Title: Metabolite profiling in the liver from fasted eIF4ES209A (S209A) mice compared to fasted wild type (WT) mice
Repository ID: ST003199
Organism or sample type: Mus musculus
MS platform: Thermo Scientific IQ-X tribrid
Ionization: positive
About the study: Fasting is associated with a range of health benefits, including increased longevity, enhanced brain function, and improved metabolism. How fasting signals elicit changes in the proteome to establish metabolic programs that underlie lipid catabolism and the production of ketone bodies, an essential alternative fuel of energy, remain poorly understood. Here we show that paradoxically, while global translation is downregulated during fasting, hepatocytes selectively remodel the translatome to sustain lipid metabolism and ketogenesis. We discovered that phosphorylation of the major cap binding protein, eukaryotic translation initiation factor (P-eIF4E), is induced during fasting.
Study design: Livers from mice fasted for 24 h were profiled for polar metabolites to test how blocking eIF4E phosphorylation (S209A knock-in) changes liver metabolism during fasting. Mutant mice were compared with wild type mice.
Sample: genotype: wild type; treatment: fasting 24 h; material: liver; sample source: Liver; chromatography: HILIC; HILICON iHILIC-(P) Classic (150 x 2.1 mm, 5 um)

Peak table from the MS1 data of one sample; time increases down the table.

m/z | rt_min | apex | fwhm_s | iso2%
942.222 | 7.66 | 2.8e5 | 7 | -
131.047 | 7.66 | 2.7e5 | 13 | -
340.161 | 7.66 | 2.0e5 | 12 | -
882.226 | 7.66 | 1.0e5 | 6 | -
147.546 | 7.66 | 9.2e4 | 13 | -
129.661 | 7.66 | 5.2e4 | 9 | -
177.123 | 7.68 | 2.1e5 | 17 | -
290.087 | 7.68 | 1.2e5 | 10 | -
920.625 | 7.68 | 8.5e4 | 12 | -
130.441 | 7.68 | 5.1e4 | 13 | -
85.041 | 7.68 | 4.8e4 | 9 | -
87.055 | 7.71 | 1.6e5 | 12 | -
319.150 | 7.71 | 1.4e5 | 10 | -
197.107 | 7.71 | 1.4e5 | 7 | -
162.022 | 7.71 | 1.4e5 | 12 | -
702.132 | 7.71 | 1.2e5 | 15 | -
146.609 | 7.71 | 8.3e4 | 6 | -
245.060 | 7.71 | 5.7e4 | 7 | -
393.206 | 7.71 | 5.6e4 | 6 | -
161.071 | 7.71 | 4.6e4 | 12 | -
330.074 | 7.73 | 3.1e5 | 10 | -
77.023 | 7.73 | 2.8e5 | 12 | -
77.022 | 7.73 | 2.7e5 | 13 | -
233.059 | 7.73 | 2.2e5 | 10 | -
216.073 | 7.76 | 1.3e5 | 9 | -
358.165 | 7.76 | 5.4e4 | 22 | -
147.055 | 7.76 | 5.1e4 | 13 | -
110.060 | 7.76 | 4.3e4 | 32 | -
360.142 | 7.78 | 2.1e5 | 9 | -
367.151 | 7.78 | 2.1e5 | 10 | -
337.080 | 7.78 | 2.1e5 | 7 | -
130.045 | 7.78 | 1.4e5 | 10 | -
249.145 | 7.78 | 1.2e5 | 7 | -
519.180 | 7.78 | 9.5e4 | 10 | -
186.087 | 7.78 | 7.5e4 | 7 | -
291.138 | 7.78 | 4.7e4 | 18 | -
115.087 | 7.78 | 3.9e4 | 10 | -
542.069 | 7.80 | 5.9e5 | 7 | -
971.200 | 7.80 | 5.6e5 | 7 | -
332.563 | 7.80 | 5.5e5 | 7 | -
175.108 | 7.80 | 5.2e5 | 7 | -
172.061 | 7.80 | 4.8e5 | 7 | -
166.028 | 7.80 | 3.2e5 | 6 | -
349.118 | 7.80 | 3.0e5 | 19 | -
149.058 | 7.80 | 2.9e5 | 7 | -
951.184 | 7.80 | 2.8e5 | 7 | -
73.902 | 7.80 | 2.8e5 | 6 | -
428.038 | 7.80 | 2.7e5 | 6 | -
234.088 | 7.80 | 2.4e5 | 9 | -
166.032 | 7.80 | 2.1e5 | 7 | -
686.098 | 7.80 | 2.1e5 | 7 | -
73.903 | 7.80 | 2.0e5 | 6 | -
435.129 | 7.80 | 2.0e5 | 6 | -
380.156 | 7.80 | 1.9e5 | 9 | -
173.092 | 7.80 | 1.9e5 | 7 | -
290.124 | 7.80 | 1.8e5 | 7 | -
131.034 | 7.80 | 1.8e5 | 7 | -
196.073 | 7.80 | 1.6e5 | 9 | -
157.097 | 7.80 | 1.4e5 | 7 | -
929.164 | 7.80 | 1.4e5 | 6 | -
231.134 | 7.80 | 1.4e5 | 6 | -
246.181 | 7.80 | 1.1e5 | 9 | -
300.120 | 7.80 | 1.1e5 | 7 | -
524.058 | 7.80 | 1.0e5 | 7 | -
269.108 | 7.80 | 8.5e4 | 6 | -
216.063 | 7.80 | 8.5e4 | 12 | -
96.044 | 7.80 | 8.3e4 | 7 | -
613.161 | 7.80 | 8.0e4 | 10 | -
141.048 | 7.80 | 7.6e4 | 12 | -
185.038 | 7.80 | 7.5e4 | 9 | -
115.123 | 7.80 | 7.1e4 | 12 | -
385.130 | 7.80 | 6.9e4 | 13 | -
610.832 | 7.80 | 6.7e4 | 7 | -
98.071 | 7.80 | 5.6e4 | 13 | -
72.044 | 7.83 | 4.9e5 | 7 | -
365.205 | 7.83 | 3.3e5 | 10 | -
160.133 | 7.83 | 2.6e5 | 10 | -
323.145 | 7.83 | 2.6e5 | 10 | -
312.130 | 7.83 | 1.7e5 | 13 | -
174.087 | 7.83 | 1.1e5 | 10 | -
96.081 | 7.83 | 9.8e4 | 7 | -
333.064 | 7.83 | 9.6e4 | 9 | -
287.135 | 7.83 | 9.0e4 | 6 | -
204.087 | 7.83 | 7.4e4 | 16 | -
133.074 | 7.83 | 7.0e4 | 9 | -
344.148 | 7.83 | 6.8e4 | 6 | -
158.154 | 7.83 | 6.7e4 | 18 | -
289.177 | 7.83 | 4.6e4 | 19 | -
148.054 | 7.85 | 3.0e5 | 10 | -
216.087 | 7.88 | 1.8e5 | 9 | -
123.050 | 7.88 | 7.6e4 | 21 | -
170.040 | 7.88 | 7.5e4 | 7 | -
117.066 | 7.88 | 6.2e4 | 10 | -
393.152 | 7.88 | 4.7e4 | 22 | -
278.081 | 7.90 | 4.3e5 | 10 | -
175.072 | 7.90 | 3.0e5 | 7 | -
253.119 | 7.90 | 1.2e5 | 7 | -
473.121 | 7.90 | 8.2e4 | 7 | -
267.098 | 7.90 | 7.8e4 | 7 | -
294.119 | 7.90 | 6.9e4 | 10 | -
